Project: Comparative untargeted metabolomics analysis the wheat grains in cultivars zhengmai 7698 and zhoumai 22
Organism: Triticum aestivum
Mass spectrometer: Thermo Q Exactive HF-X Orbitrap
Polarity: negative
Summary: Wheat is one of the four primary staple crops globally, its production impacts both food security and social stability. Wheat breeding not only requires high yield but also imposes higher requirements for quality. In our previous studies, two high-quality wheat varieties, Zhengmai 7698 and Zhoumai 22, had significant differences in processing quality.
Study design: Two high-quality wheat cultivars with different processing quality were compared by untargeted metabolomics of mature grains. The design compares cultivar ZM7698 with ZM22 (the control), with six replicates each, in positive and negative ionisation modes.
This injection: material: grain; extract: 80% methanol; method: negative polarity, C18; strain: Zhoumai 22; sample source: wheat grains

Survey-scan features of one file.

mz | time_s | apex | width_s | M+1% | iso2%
224.069 | 577 | 2.7e6 | 5 | - | -
465.320 | 577 | 2.1e6 | 6 | 24 | -
606.308 | 577 | 1.8e6 | 6 | 25 | -
446.289 | 578 | 3.7e6 | 4 | 41 | -
540.102 | 578 | 2.9e6 | 4 | 23 | -
548.297 | 578 | 2.7e6 | 7 | 30 | -
1375.598 | 578 | 2.4e6 | 6 | 66 | 36
584.358 | 578 | 1.5e6 | 6 | - | -
666.278 | 578 | 1.3e6 | 8 | - | -
746.299 | 578 | 1.3e6 | 8 | - | -
880.268 | 578 | 8.6e6 | 8 | 34 | 11
1239.624 | 578 | 5.6e6 | 6 | 57 | 20
1307.611 | 578 | 3.6e6 | 6 | 66 | 24
323.259 | 578 | 2.2e6 | 5 | - | -
491.322 | 578 | 1.5e6 | 5 | - | -
435.251 | 578 | 1.3e6 | 5 | - | -
1016.243 | 579 | 5.6e6 | 8 | 33 | 10
540.292 | 579 | 4.1e6 | 6 | - | -
522.284 | 579 | 3.5e6 | 5 | 32 | -
480.277 | 579 | 2.3e6 | 6 | - | -
626.573 | 579 | 2.3e6 | 8 | 32 | -
770.499 | 579 | 2.1e6 | 13 | 40 | -
609.557 | 579 | 1.4e6 | 6 | 43 | -
948.255 | 579 | 6.8e6 | 8 | 38 | 13
121.028 | 579 | 6.7e6 | 18 | 11 | -
745.297 | 579 | 5.4e6 | 8 | - | -
1084.230 | 579 | 4.1e6 | 8 | 35 | -
457.333 | 579 | 3.0e6 | 4 | 33 | -
1152.217 | 579 | 2.6e6 | 8 | 41 | -
471.312 | 580 | 4.4e6 | 5 | 38 | -
375.275 | 581 | 9.5e6 | 4 | 26 | -
377.210 | 581 | 1.4e6 | 6 | - | -
345.205 | 582 | 3.7e6 | 5 | - | -
365.231 | 582 | 1.4e6 | 6 | - | -
297.243 | 583 | 6.8e6 | 7 | 21 | -
321.205 | 584 | 8.4e6 | 9 | 19 | -
525.167 | 584 | 3.1e6 | 7 | 26 | -
661.142 | 584 | 2.2e6 | 6 | - | -
797.118 | 584 | 1.6e6 | 6 | - | -
817.514 | 584 | 1.5e6 | 11 | - | -
383.175 | 584 | 1.4e6 | 6 | - | -
782.496 | 585 | 8.5e6 | 29 | 45 | -
447.252 | 585 | 5.4e6 | 6 | 28 | -
597.305 | 585 | 5.2e6 | 6 | 29 | -
707.264 | 585 | 4.3e6 | 5 | 29 | -
1053.599 | 585 | 3.2e6 | 13 | 57 | 24
775.252 | 585 | 3.0e6 | 5 | 34 | -
755.507 | 585 | 2.7e6 | 25 | - | -
457.180 | 585 | 2.6e6 | 6 | 23 | -
850.483 | 585 | 2.4e6 | 7 | 45 | -
593.154 | 585 | 2.1e6 | 7 | 29 | -
389.192 | 585 | 1.9e6 | 8 | - | -
843.239 | 585 | 1.8e6 | 5 | 35 | -
729.129 | 585 | 1.7e6 | 7 | 32 | -
918.470 | 585 | 1.8e6 | 8 | 53 | -
927.523 | 587 | 1.7e6 | 6 | 60 | -
437.192 | 587 | 1.7e6 | 5 | - | -
505.180 | 587 | 1.4e6 | 5 | - | -
890.540 | 587 | 1.3e6 | 7 | 57 | -
754.503 | 587 | 5.7e6 | 26 | - | -
969.494 | 587 | 2.1e6 | 6 | 51 | -
1037.482 | 587 | 1.4e6 | 6 | - | -
369.205 | 588 | 7.4e6 | 6 | 24 | -
551.201 | 588 | 6.9e6 | 4 | 26 | -
619.188 | 588 | 5.2e6 | 4 | 26 | -
687.235 | 588 | 8.1e6 | 4 | 24 | -
755.223 | 588 | 4.7e6 | 5 | 30 | -
370.296 | 588 | 3.6e6 | 6 | 24 | -
687.177 | 588 | 3.3e6 | 4 | 32 | -
823.210 | 588 | 3.2e6 | 4 | 28 | -
702.321 | 588 | 2.9e6 | 7 | 34 | -
755.164 | 588 | 1.9e6 | 4 | - | -
455.281 | 588 | 1.8e6 | 5 | - | -
823.151 | 588 | 1.6e6 | 4 | - | -
959.184 | 588 | 1.3e6 | 5 | - | -
395.220 | 589 | 6.0e6 | 5 | 24 | -
634.334 | 589 | 5.2e6 | 8 | - | -
891.197 | 589 | 1.9e6 | 5 | - | -
770.309 | 589 | 1.7e6 | 7 | 40 | -
353.248 | 589 | 2.6e6 | 4 | 27 | -
631.495 | 589 | 2.2e6 | 5 | - | -
714.845 | 589 | 1.3e6 | 12 | - | -
446.377 | 590 | 2.6e6 | 8 | 33 | -
721.504 | 590 | 2.2e6 | 43 | - | -
352.286 | 590 | 2.2e6 | 7 | - | -
583.494 | 590 | 1.8e6 | 5 | 52 | -
441.301 | 591 | 8.2e6 | 4 | 26 | -
337.311 | 591 | 4.0e6 | 5 | 22 | -
734.478 | 591 | 2.6e6 | 15 | - | -
367.264 | 591 | 2.1e6 | 6 | - | -
386.273 | 591 | 1.5e6 | 3 | - | -
412.192 | 591 | 1.5e6 | 6 | - | -
281.248 | 591 | 5.5e6 | 8 | 18 | 37
152.995 | 591 | 4.4e6 | 8 | - | -
477.224 | 591 | 3.5e6 | 8 | 22 | -
459.348 | 591 | 2.7e6 | 6 | 35 | -
381.337 | 591 | 2.5e6 | 6 | - | -
1004.622 | 591 | 2.2e6 | 4 | 41 | -
460.303 | 591 | 2.0e6 | 4 | 43 | -
483.477 | 591 | 1.9e6 | 5 | - | -
